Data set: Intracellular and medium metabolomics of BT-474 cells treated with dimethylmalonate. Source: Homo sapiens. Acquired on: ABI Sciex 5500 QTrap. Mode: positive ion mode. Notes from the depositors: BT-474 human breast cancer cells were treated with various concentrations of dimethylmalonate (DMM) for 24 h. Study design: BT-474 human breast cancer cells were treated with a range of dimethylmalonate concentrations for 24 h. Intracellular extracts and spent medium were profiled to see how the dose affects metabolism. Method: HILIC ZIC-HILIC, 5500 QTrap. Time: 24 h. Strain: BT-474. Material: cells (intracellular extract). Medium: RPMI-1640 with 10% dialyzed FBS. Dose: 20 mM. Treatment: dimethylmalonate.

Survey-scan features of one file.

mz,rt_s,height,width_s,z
456.800,260,7.7e2,6,-
86.096,265,9.6e6,29,-
69.070,265,9.5e6,17,-
122.027,370,1.0e5,21,-
90.055,377,7.7e6,18,-
90.055,402,7.1e5,10,-
122.027,408,9.7e4,16,-
76.039,415,1.9e6,10,-
60.080,585,6.6e6,29,-
60.080,730,2.1e4,7,-
